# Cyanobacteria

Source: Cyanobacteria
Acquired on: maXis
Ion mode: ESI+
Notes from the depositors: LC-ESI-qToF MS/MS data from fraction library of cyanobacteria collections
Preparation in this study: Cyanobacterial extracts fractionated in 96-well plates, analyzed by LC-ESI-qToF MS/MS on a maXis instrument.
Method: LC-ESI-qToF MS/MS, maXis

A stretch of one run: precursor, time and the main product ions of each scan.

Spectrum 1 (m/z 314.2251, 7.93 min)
# mz;Int. [%]
95.0853;1.4
99.9523;1.2
100.0777;1.2
111.1173;1.0
119.0210;1.6
119.0883;1.2
135.0756;1.2
135.1218;1.3
137.0979;1.3
149.1312;1.2
161.1346;1.6
163.1087;1.2
165.1281;1.5
168.1031;2.0
175.0057;1.1
179.1479;1.2
183.1688;1.4
196.1705;1.3
206.8979;1.2
218.1195;1.3
219.1908;1.3
232.1810;1.3
234.1838;1.3
245.2253;1.2
263.2269;2.2
264.2388;1.4
270.8310;1.2
274.1783;1.3
278.2423;1.1
285.1686;1.5
304.9265;1.5
308.9224;1.3
311.2639;1.0
312.2562;6.3
312.3636;1.4
314.2249;100.0

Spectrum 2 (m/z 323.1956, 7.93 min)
# mz;Int. [%]
127.1120;5.1
131.0237;4.3
133.1004;4.5
159.1198;4.3
163.0960;4.4
169.0980;4.5
179.0360;5.2
201.1723;6.6
217.1858;5.5
254.1712;6.5
256.0595;4.8
279.2344;4.3
285.1589;4.3
301.8930;5.4
305.1733;5.0
313.2190;5.6
321.1459;3.7
321.1871;5.2
321.2440;3.2
321.2645;3.2
323.1970;100.0

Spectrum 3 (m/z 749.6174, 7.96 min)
# mz;Int. [%]
183.1337;2.3
186.9158;2.3
188.1204;2.3
209.1253;2.7
221.0096;2.3
221.1605;2.8
238.0863;3.3
280.9698;2.8
283.1458;2.6
292.1040;3.4
323.0985;2.3
353.1752;2.7
354.8416;2.3
369.1856;2.7
383.0927;2.5
383.3117;19.3
384.3159;6.2
386.3026;100.0
387.3068;24.0
388.3100;2.7
388.3659;2.6
390.2676;2.4
390.3138;2.9
391.3289;2.3
392.3122;2.3
395.0782;2.4
432.2703;7.3
459.1811;2.6
461.2220;2.4
478.2995;3.1
505.3005;2.7
561.3146;2.6
575.4921;2.5
615.0784;2.4
747.3857;2.9
747.4457;2.3

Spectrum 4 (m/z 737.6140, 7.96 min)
# mz;Int. [%]
128.1440;10.3
222.2689;8.9
226.9565;13.3
226.9879;8.9
248.1686;8.6
250.2077;8.4
262.1746;13.3
293.0777;9.3
321.1517;10.8
323.2095;11.0
350.2227;8.9
358.2502;11.8
369.2947;17.9
372.2810;22.6
373.2883;12.7
374.3016;100.0
374.3625;8.4
375.3077;20.9
376.3008;15.8
376.3290;14.8
377.3181;8.0
383.3216;20.3
383.7748;9.5
384.3208;8.9
384.4730;9.7
385.1016;8.2
386.3000;61.4
387.3050;20.3
388.3110;12.0
441.0794;8.9
458.8698;9.7
482.9371;8.6
531.2708;8.6
567.2977;15.4
589.3257;9.5
639.2716;8.2

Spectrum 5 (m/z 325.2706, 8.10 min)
# mz;Int. [%]
99.0490;6.1
123.1183;6.0
137.0627;4.8
141.1639;4.6
149.1274;4.2
155.0612;5.6
160.9730;4.5
161.1447;6.1
179.1320;4.5
207.0296;5.1
207.9155;5.3
209.1053;4.4
243.0348;4.8
279.0948;5.6
281.1068;5.0
284.3026;5.6
285.2747;6.7
286.3197;5.6
287.3088;5.0
289.1387;5.7
296.3032;4.5
301.0982;4.4
303.6679;5.8
305.1351;5.6
305.2541;4.1
307.2589;4.7
308.1620;5.3
314.1956;6.1
323.1944;9.5
323.2471;4.1
323.3331;6.0
325.2718;100.0

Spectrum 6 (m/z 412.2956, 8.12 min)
# mz;Int. [%]
139.0413;2.5
151.0258;2.5
188.1069;2.8
191.1766;2.3
193.0442;2.4
198.1660;2.4
198.8530;3.1
203.1051;2.3
210.1158;4.2
227.0871;2.7
251.1185;2.7
275.0564;2.7
296.0840;2.3
297.1809;3.2
301.2095;2.9
311.2708;3.4
319.1399;2.4
330.7386;3.4
333.1718;2.4
362.0238;2.6
368.2992;2.4
369.7712;2.4
371.1537;3.2
371.2039;3.1
372.1755;2.4
374.3011;3.5
376.1864;3.2
376.3192;100.0
377.3205;34.4
378.3138;3.5
378.3474;2.8
383.2878;2.4
393.2845;2.9
397.2454;4.5
410.4560;2.8
412.2957;40.6

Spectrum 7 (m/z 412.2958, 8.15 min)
# mz;Int. [%]
98.0571;1.5
135.0524;1.6
159.1122;1.5
187.1091;1.6
201.1638;1.5
227.9335;1.4
237.1458;1.7
253.3184;1.8
285.1469;1.5
286.1950;1.5
293.2039;1.6
299.1974;7.3
300.1949;2.2
311.1851;1.5
317.1770;1.6
330.2536;1.7
332.2350;2.1
335.1982;1.8
336.2010;2.4
341.2156;1.5
358.3031;2.8
358.7026;1.6
367.2914;1.5
376.3193;100.0
377.3211;23.4
378.3286;2.5
379.3274;1.6
392.6531;2.3
393.3436;1.9
395.3474;2.2
409.2608;1.6
409.3292;2.2
409.7827;1.8
410.2744;1.8
410.3188;2.4
412.2951;46.8

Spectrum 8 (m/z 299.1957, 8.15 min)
# mz;Int. [%]
129.0876;7.5
135.1126;7.2
143.1072;6.1
154.1279;8.6
188.1505;6.1
189.1264;6.1
221.2198;7.2
238.2203;10.5
248.1625;6.1
256.2316;6.8
257.0797;7.0
263.2530;9.2
283.2665;6.8
286.6970;10.3
297.2322;17.3
299.1954;100.0

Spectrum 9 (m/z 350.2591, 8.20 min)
# mz;Int. [%]
111.0825;21.5
123.1137;18.1
131.0078;23.9
142.1604;29.8
146.0747;18.5
147.0747;19.5
151.0941;35.1
175.1451;19.0
177.0891;21.9
185.9346;18.1
193.1546;18.1
204.0675;21.5
212.2022;54.2
223.0498;21.5
228.2068;24.4
231.1417;22.4
234.2872;21.5
243.7424;23.4
249.1499;34.2
252.1696;20.0
272.3001;20.5
292.6960;20.5
297.1599;21.0
302.2109;27.8
307.1476;19.0
313.2041;18.5
313.2756;31.2
314.2746;20.5
317.2861;20.0
323.2200;22.9
326.7613;19.0
329.7579;19.0
330.2533;19.0
333.3078;21.0
334.2512;19.5
350.2612;100.0

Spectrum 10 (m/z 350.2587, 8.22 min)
# mz;Int. [%]
56.9879;13.9
109.1049;15.0
123.1115;13.9
131.0805;13.9
133.1118;15.4
135.0407;16.1
137.1280;14.6
139.1115;15.4
142.1572;29.3
155.1032;15.0
195.1319;17.5
205.1579;12.9
210.1798;13.6
224.0616;18.2
226.1819;16.8
229.1248;16.8
234.1136;14.3
237.0860;14.3
240.1482;13.6
251.1604;35.0
259.2476;15.7
263.7729;15.0
268.1515;13.6
275.1682;15.0
282.6937;17.5
295.1923;25.4
302.8202;16.8
307.1459;15.4
313.2808;19.3
314.2820;13.2
331.2204;15.0
331.2812;24.3
335.2924;70.4
337.1137;15.0
348.2683;12.9
350.2542;100.0

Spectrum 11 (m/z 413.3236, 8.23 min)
# mz;Int. [%]
119.0855;5.7
132.0873;5.1
140.9651;9.0
163.1076;9.8
180.0065;6.9
222.1412;4.8
251.1658;5.4
257.2231;5.4
283.1724;5.4
295.1949;10.3
297.1834;6.8
300.2006;5.5
304.2662;7.2
308.9991;5.2
313.1960;12.1
314.1811;4.8
331.2178;5.9
343.1297;6.6
345.1494;6.6
345.2381;5.2
347.0192;6.2
354.2717;4.8
368.1955;6.1
369.2312;4.8
370.3641;5.4
374.2274;6.6
375.3024;5.5
376.3179;24.0
377.3354;5.9
393.2444;5.0
410.3869;5.2
411.2973;7.4
411.7226;4.8
413.3237;100.0

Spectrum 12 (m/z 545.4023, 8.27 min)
# mz;Int. [%]
126.9661;9.2
133.0980;7.6
151.0843;12.1
153.1265;8.4
157.1025;10.4
165.0563;7.4
185.1024;10.2
199.0745;8.2
226.1250;7.6
238.0953;8.0
251.1666;8.8
253.1724;9.2
262.1785;8.0
263.1292;8.6
279.0845;9.2
286.3092;9.4
289.0503;7.6
311.2527;8.4
314.1705;9.0
316.1969;7.4
324.1940;9.0
341.1675;8.4
358.3781;14.6
373.2885;10.0
398.2888;14.6
403.3093;7.8
478.2208;8.4
478.3470;9.2
500.4887;7.6
503.2487;8.6
508.0107;7.6
525.9531;8.8
526.3868;7.6
543.3649;19.5
543.4086;8.2
545.4017;100.0

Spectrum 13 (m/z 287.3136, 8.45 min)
# mz;Int. [%]
95.0822;42.1
145.0996;31.6
149.0994;30.1
194.0961;48.9
238.0215;28.6
269.3162;28.6
285.2997;27.8
287.3126;100.0

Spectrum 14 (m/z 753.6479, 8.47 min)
# mz;Int. [%]
376.3183;25.9
377.3224;4.9
378.3261;1.1
400.3186;100.0
401.3212;27.1
402.3233;3.0

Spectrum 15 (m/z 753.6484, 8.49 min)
# mz;Int. [%]
376.3181;24.4
377.3211;5.7
378.3237;1.4
397.3279;1.0
398.3336;1.2
400.3191;100.0
401.3208;25.9
402.3264;4.3

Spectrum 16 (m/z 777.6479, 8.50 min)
# mz;Int. [%]
137.1024;5.6
137.1327;5.4
161.0940;5.8
226.9589;6.7
251.1572;8.7
252.1600;6.1
253.1693;6.7
268.9699;7.7
291.1656;5.6
301.1427;6.7
313.1729;6.1
335.1469;5.8
367.9435;5.6
376.3233;10.2
396.1705;7.0
397.3296;6.6
400.2653;5.9
400.3185;100.0
401.0980;5.5
401.3223;35.4
402.3207;9.2
403.2973;5.8
404.3452;5.8
421.2939;8.7
428.2450;6.1
436.1812;5.5
479.3312;5.8
555.3321;6.1
570.2332;5.6
578.3367;7.6
612.1838;5.6
612.2578;5.6
623.4283;5.2
645.2836;5.2
730.6532;6.1
733.3079;5.8

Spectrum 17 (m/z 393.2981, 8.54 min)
# mz;Int. [%]
105.0766;10.5
119.0860;9.4
121.0838;7.3
127.0738;7.3
131.0486;7.7
137.1420;10.7
141.1614;8.9
151.0990;6.6
165.0538;6.6
177.1239;17.3
178.1316;7.0
218.1722;7.0
221.1545;6.6
222.1508;7.0
224.1660;7.2
225.0728;7.7
254.2377;6.8
262.1592;8.9
262.1863;7.3
263.1637;47.9
264.1635;17.3
291.2337;7.3
306.1508;6.8
317.2023;7.7
320.1893;12.8
329.2052;7.7
334.3094;7.0
336.3066;6.8
343.0561;7.0
343.2293;7.0
352.2592;7.5
353.1862;10.7
375.2485;6.8
391.2140;7.3
391.3074;9.1
393.2973;100.0

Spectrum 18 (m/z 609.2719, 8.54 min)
# mz;Int. [%]
133.0292;9.2
179.1424;11.5
184.0424;9.9
206.1540;9.9
216.0636;9.9
229.1580;10.6
274.1585;10.2
299.9112;9.2
330.1737;9.7
425.2232;11.3
449.2328;9.9
476.2155;10.4
476.2599;11.1
486.2303;11.3
489.2253;9.5
503.3069;10.4
516.2549;9.2
517.2123;9.5
519.6866;14.6
521.2501;10.4
522.5490;10.2
524.2338;9.5
531.4540;9.2
532.2459;13.6
533.2559;9.2
538.0355;9.5
549.2537;11.1
551.2673;11.3
559.2363;14.1
560.2418;12.5
591.2781;10.4
598.2151;9.9
606.2350;11.8
607.2560;35.8
607.4123;17.6
609.2719;100.0

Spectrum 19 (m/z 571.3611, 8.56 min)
# mz;Int. [%]
107.0441;5.1
151.0769;6.9
173.0573;12.8
216.0226;4.6
226.9477;4.7
248.1214;4.6
251.1612;24.0
252.1637;7.8
263.1300;4.8
288.9285;5.1
302.2455;4.6
333.1894;4.6
343.1892;30.6
344.1900;8.2
384.2073;5.3
392.8222;8.1
406.9788;4.8
412.3082;4.6
437.2917;5.2
470.3148;4.7
477.2288;5.9
525.1545;5.9
533.8423;5.2
569.2252;15.4
571.3605;100.0

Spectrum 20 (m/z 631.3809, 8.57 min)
# mz;Int. [%]
135.0037;8.3
167.1160;11.3
183.1147;10.7
199.0801;9.1
201.1241;8.3
210.0558;8.9
226.0621;9.1
251.1703;8.3
277.1810;9.4
278.2106;8.3
335.1760;7.8
337.2817;10.9
343.2034;9.6
348.2177;13.3
376.3075;8.0
385.1989;9.8
389.1739;8.9
401.2320;27.2
402.2145;10.4
402.2397;16.3
422.2404;9.1
430.9181;8.7
620.5295;8.3
629.4006;8.3
629.4553;6.1
631.3807;100.0

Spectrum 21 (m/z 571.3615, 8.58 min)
# mz;Int. [%]
77.0489;1.5
140.0450;1.5
151.1136;1.7
173.0573;1.8
210.0616;1.4
213.1595;1.3
218.1633;1.3
226.9500;2.5
229.0343;1.3
251.1603;9.8
252.1651;2.8
299.1917;1.6
305.1555;2.0
317.1655;1.4
320.2354;1.4
322.2437;1.3
341.2188;2.0
343.1885;10.6
343.8858;1.3
344.1988;3.1
381.3569;1.4
388.2517;1.3
399.7239;1.4
435.1694;2.1
452.2255;1.3
465.2696;1.3
495.3015;1.4
533.0149;1.3
540.3506;1.3
548.0021;1.5
554.7599;1.4
568.3572;1.3
569.1529;1.3
569.2285;10.5
569.3134;1.4
571.3593;100.0

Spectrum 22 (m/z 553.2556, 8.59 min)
# mz;Int. [%]
95.0861;11.6
124.9912;11.8
149.0994;13.2
153.0231;10.4
155.9794;9.5
158.0193;10.7
158.9664;9.5
178.1607;8.6
197.1610;10.2
225.0428;9.3
235.1348;9.0
251.1622;9.0
293.1796;10.4
299.1977;9.3
309.1739;8.8
311.2597;13.4
332.0750;8.3
338.1961;9.0
340.1682;8.3
351.0647;9.3
401.2374;8.8
416.9811;9.3
426.1469;8.6
443.8462;8.3
447.1902;8.3
478.1205;10.2
483.3965;9.3
506.3699;8.3
510.0041;8.3
511.4795;9.5
515.5386;8.8
527.9952;13.0
536.5036;10.7
536.9969;9.5
547.0939;9.7
553.2520;100.0

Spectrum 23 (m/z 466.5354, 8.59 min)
# mz;Int. [%]
111.0406;8.6
193.0632;9.9
214.1137;9.0
253.1122;7.7
254.1011;9.9
323.1805;9.0
357.1432;8.2
361.9171;7.9
365.2715;6.4
366.3112;10.3
398.9801;7.9
421.8397;8.4
441.2754;7.5
449.3857;8.6
464.3299;11.4
466.5344;100.0

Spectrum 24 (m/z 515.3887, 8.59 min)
# mz;Int. [%]
161.0030;8.2
189.0139;7.8
203.1700;7.2
215.1400;7.2
236.1308;7.8
243.9443;7.8
245.2299;8.0
249.1350;8.4
259.1194;7.8
261.1031;7.6
291.1498;7.0
293.2307;8.0
313.1763;9.0
367.1917;9.2
448.3062;8.6
451.4766;8.8
453.3520;10.2
471.3382;6.8
472.3499;7.0
481.3857;8.0
513.2455;8.8
513.2832;5.4
515.3885;100.0

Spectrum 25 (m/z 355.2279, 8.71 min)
# mz;Int. [%]
95.0881;2.9
97.0467;3.0
101.0417;2.8
107.0833;3.0
113.0781;3.1
122.8379;3.7
123.1130;2.7
125.1302;5.0
130.0754;2.7
147.0869;2.7
151.1426;2.8
176.1609;3.1
181.1968;3.3
197.1828;2.9
199.0887;3.1
212.2030;5.8
220.9305;2.7
229.1784;2.9
249.1825;2.9
267.1288;5.1
273.1429;5.9
288.9239;2.9
301.2835;4.3
314.0333;2.7
319.2952;5.6
330.0511;3.4
331.3022;6.1
332.3043;5.4
335.2931;10.8
336.3253;3.5
337.3058;3.2
337.3443;2.9
353.2614;6.4
353.3043;4.7
353.3413;2.8
355.2280;100.0

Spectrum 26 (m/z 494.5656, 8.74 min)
# mz;Int. [%]
135.1125;4.0
156.0391;3.8
165.0896;4.0
201.1524;5.7
226.9488;4.4
242.2904;6.2
249.1836;4.0
270.3220;6.0
288.9225;3.1
307.0918;4.4
320.2391;4.5
350.8001;5.5
363.1147;3.9
363.1678;4.2
365.2242;2.5
369.2357;4.1
398.0347;4.0
403.1735;3.8
407.2320;5.6
421.0676;4.0
441.9699;4.6
442.3424;4.2
451.0033;4.0
462.2823;5.0
491.4246;3.9
491.7688;4.1
492.5549;4.0
494.5649;100.0

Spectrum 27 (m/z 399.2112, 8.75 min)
# mz;Int. [%]
147.1181;6.5
156.1361;7.0
208.0616;6.2
211.0465;6.1
253.2168;6.5
284.0003;6.2
297.2080;6.4
299.2117;7.2
303.2256;5.6
329.2449;5.7
339.2805;6.1
344.1924;5.9
355.7568;8.5
367.6508;15.1
372.1436;6.5
381.3171;8.1
395.7033;5.6
397.2313;5.9
397.2952;28.9
397.3389;19.8
399.2093;100.0

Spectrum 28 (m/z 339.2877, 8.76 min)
# mz;Int. [%]
171.0393;5.7
189.0331;4.8
204.9498;5.6
233.1521;6.0
257.1815;4.7
337.2339;4.1
339.2861;100.0

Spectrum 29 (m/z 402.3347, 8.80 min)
# mz;Int. [%]
122.0572;4.9
154.1727;5.5
174.9056;4.3
203.1786;4.8
220.1139;4.8
229.0737;5.6
273.1055;6.8
289.1994;4.3
312.6942;4.7
322.2440;5.0
324.2300;6.4
335.1179;4.4
336.9421;5.2
341.2118;4.7
346.6672;5.5
354.1520;6.1
359.2341;4.2
360.2609;4.4
362.1598;5.3
381.3611;4.9
381.8743;4.2
396.7573;4.8
399.2075;4.1
399.3018;4.0
400.2058;3.2
400.3170;19.5
400.4049;5.3
402.3330;100.0

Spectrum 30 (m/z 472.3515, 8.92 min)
# mz;Int. [%]
151.0696;26.5
168.1701;32.4
190.0964;27.9
206.1969;32.4
253.1155;30.1
253.2042;27.2
295.1905;29.4
363.0845;38.2
399.3091;30.1
400.2992;23.5
421.7419;41.2
428.3852;36.0
446.8538;30.1
454.8325;25.7
472.3525;100.0

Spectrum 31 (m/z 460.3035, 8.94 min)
# mz;Int. [%]
95.0861;4.9
98.0627;3.9
113.0568;4.4
125.1315;4.5
144.0873;4.9
151.1455;4.0
159.1146;4.3
171.1201;4.0
175.0556;4.9
189.1290;4.6
191.1791;4.3
205.1180;3.8
210.1093;7.4
213.1287;5.6
229.0766;4.4
251.1561;4.6
259.1708;5.8
270.2835;3.6
285.9423;4.0
288.2760;4.3
301.2188;3.8
307.1825;4.3
313.2082;4.4
315.2722;4.5
349.2217;5.5
351.2663;4.3
395.1492;3.9
417.2252;5.5
425.3053;3.9
427.3514;8.6
432.9699;5.5
439.3628;4.7
441.2798;7.1
445.3639;6.7
457.3133;3.8
460.3039;100.0

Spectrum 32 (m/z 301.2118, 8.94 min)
# mz;Int. [%]
235.1654;6.3
239.2352;14.4
240.2373;9.8
247.1224;6.9
257.1848;9.0
257.2467;16.3
258.2503;30.4
259.2566;6.0
260.2517;6.9
275.2610;5.1
277.2555;7.9
299.1601;7.6
299.2152;7.2
301.2101;100.0

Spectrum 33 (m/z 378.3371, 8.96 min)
# mz;Int. [%]
87.0668;3.0
93.0669;2.0
95.0891;2.1
121.1167;2.0
125.1338;2.0
133.1026;2.4
135.1125;2.0
138.1326;3.3
139.1109;12.7
149.1262;2.1
156.1377;13.2
157.1402;2.1
169.1290;2.2
196.2010;2.1
205.1975;3.6
223.2066;3.6
231.0298;2.3
240.2305;2.3
272.1458;1.9
295.1956;4.5
296.2000;2.2
301.2089;5.9
306.2809;3.8
307.2752;2.1
322.3090;11.9
323.3169;11.2
330.8504;2.4
331.2142;3.9
337.3048;3.8
350.2300;2.0
361.2701;2.8
375.3333;2.3
376.1821;2.1
376.2447;4.5
376.3153;11.2
378.3368;100.0

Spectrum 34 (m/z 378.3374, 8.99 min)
# mz;Int. [%]
100.1125;3.6
121.1000;2.8
123.1204;4.0
137.0954;3.7
139.1093;4.3
149.1384;4.0
151.1002;3.8
156.1365;21.8
157.1025;5.7
165.1689;3.5
193.0523;3.5
205.1966;3.4
223.2224;4.3
233.1462;3.3
252.2293;3.0
264.2710;3.5
269.2282;4.5
277.1793;8.7
301.2074;3.6
306.2790;3.4
311.2634;4.0
313.1765;3.9
313.2045;6.6
322.2047;4.2
322.3104;13.2
323.3150;8.6
324.3375;3.4
329.8412;4.5
331.2163;3.1
332.8264;3.2
376.2501;4.4
376.3180;17.8
378.3355;100.0

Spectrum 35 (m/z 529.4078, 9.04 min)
# mz;Int. [%]
125.0958;8.1
130.0616;6.9
209.1913;7.3
239.1098;8.6
268.0406;9.4
344.1552;7.1
362.9287;8.3
429.1844;8.6
441.8023;7.5
446.1595;6.9
487.2154;8.4
492.1703;7.5
499.2221;7.1
513.2363;7.7
515.2418;9.8
526.3454;7.3
529.4046;100.0

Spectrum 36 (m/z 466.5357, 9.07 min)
# mz;Int. [%]
124.0718;3.1
128.0718;3.8
135.1148;3.3
137.1117;3.3
146.1011;2.7
158.9113;3.2
177.1130;3.6
195.0929;3.6
221.0509;3.2
221.1101;3.1
235.1318;2.8
237.1718;3.1
239.2330;2.9
242.2874;2.2
243.2982;2.7
253.1059;3.0
265.1258;2.8
265.2490;3.7
269.1955;3.4
270.9781;2.7
335.2947;2.5
366.2808;2.9
372.9348;3.1
379.2145;3.2
395.2520;2.8
398.8888;2.6
408.2307;2.3
416.9406;3.0
420.1451;3.2
425.3339;3.1
443.2428;3.1
464.2314;4.0
464.3686;2.8
466.5336;100.0

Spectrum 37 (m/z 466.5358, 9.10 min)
# mz;Int. [%]
136.0603;4.8
141.0266;4.8
227.1288;4.5
242.2814;7.5
245.1178;7.1
251.1608;3.7
259.2092;4.5
353.1750;4.9
353.3038;3.8
354.3113;4.8
362.3301;4.7
397.2727;5.0
400.3212;5.8
408.2212;7.6
466.5335;100.0

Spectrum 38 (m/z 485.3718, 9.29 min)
# mz;Int. [%]
95.0870;1.8
153.0575;1.8
158.9664;1.8
207.1238;1.7
223.1300;1.5
236.1460;1.9
248.1182;2.0
272.0439;1.6
291.8520;1.7
293.9571;2.3
323.2194;1.5
337.0770;1.9
360.7745;1.5
385.2653;1.9
386.1877;1.8
407.3523;1.8
415.2799;1.5
415.8439;2.1
427.2858;1.5
439.2693;2.1
441.9865;1.8
443.1295;1.5
443.2552;3.6
450.4918;2.5
466.8379;1.9
469.3268;2.2
469.4648;1.6
478.1292;1.6
478.4949;1.7
481.6827;1.8
482.5148;2.7
482.5427;3.3
483.2316;1.8
483.5147;2.4
483.5891;1.9
485.3704;100.0

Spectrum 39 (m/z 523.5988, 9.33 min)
# mz;Int. [%]
140.0710;13.1
149.0363;11.0
184.8885;10.4
239.2361;12.8
242.0333;13.6
255.1719;11.9
296.1760;12.2
320.0289;12.2
350.2784;12.5
355.2764;11.0
363.3054;13.1
391.2932;12.8
407.2721;17.2
434.2339;11.3
437.1669;14.5
444.3455;12.8
458.2173;15.1
480.3078;11.0
485.3596;87.8
485.4424;13.9
486.3616;40.4
486.4153;11.9
498.4915;11.0
505.3445;19.9
506.3521;12.2
520.3537;9.5
520.5681;18.4
521.3723;7.7
521.5671;9.2
523.5994;100.0

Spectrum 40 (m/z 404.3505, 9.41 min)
# mz;Int. [%]
155.1031;3.5
156.1384;3.2
170.0723;3.8
170.0905;5.2
224.7950;3.5
285.1349;3.2
296.1347;3.3
350.3489;3.8
387.1151;3.4
401.3449;3.8
402.2505;4.6
404.3503;100.0
